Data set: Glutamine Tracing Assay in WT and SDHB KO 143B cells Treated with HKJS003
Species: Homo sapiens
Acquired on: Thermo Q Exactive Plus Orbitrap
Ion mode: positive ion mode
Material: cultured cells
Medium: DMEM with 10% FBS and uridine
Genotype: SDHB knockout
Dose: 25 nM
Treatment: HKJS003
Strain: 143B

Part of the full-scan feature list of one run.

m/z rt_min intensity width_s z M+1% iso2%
680.485 4.89 4.1e4 13 - - -
150.128 4.89 4.1e4 16 - - -
251.201 4.89 4.0e4 45 - - -
72.081 4.91 3.0e5 36 - - -
454.120 4.91 2.7e5 16 1 19 -
760.585 4.91 2.4e5 17 1 61 -
148.076 4.91 2.1e5 16 - - -
194.085 4.91 2.0e5 19 - - -
267.059 4.91 1.8e5 14 - - -
397.111 4.91 1.6e5 20 - - -
786.600 4.91 1.5e5 17 1 49 -
172.076 4.91 1.2e5 14 - - -
409.067 4.91 8.8e4 10 - - -
371.163 4.91 8.2e4 127 - - -
130.123 4.91 6.9e4 53 - - -
213.160 4.91 6.7e4 68 - - -
313.176 4.91 5.9e4 37 - - -
468.390 4.91 5.4e4 52 - - -
166.064 4.93 2.4e5 10 - - -
298.115 4.93 1.3e5 13 - - -
166.110 4.93 1.3e5 14 - - -
77.039 4.93 1.2e5 13 - - -
449.010 4.93 8.4e4 10 - - -
219.033 4.93 6.6e4 7 - - -
228.123 4.93 5.6e4 20 - - -
192.138 4.93 5.0e4 17 - - -
209.069 4.93 4.3e4 26 - - -
294.155 4.96 2.4e5 26 - - -
218.093 4.96 2.3e5 19 - - -
255.145 4.96 1.0e5 20 - - -
136.087 4.96 9.3e4 46 - - -
155.118 4.96 7.6e4 26 - - -
476.102 4.96 7.2e4 20 - - -
420.332 4.96 7.0e4 14 - - -
316.285 4.96 6.2e4 9 - - -
139.087 4.96 5.6e4 43 - - -
560.471 4.96 5.4e4 32 - - -
240.142 4.96 4.8e4 50 - - -
146.980 4.98 1.8e5 120 - - -
358.227 4.98 1.2e5 47 - - -
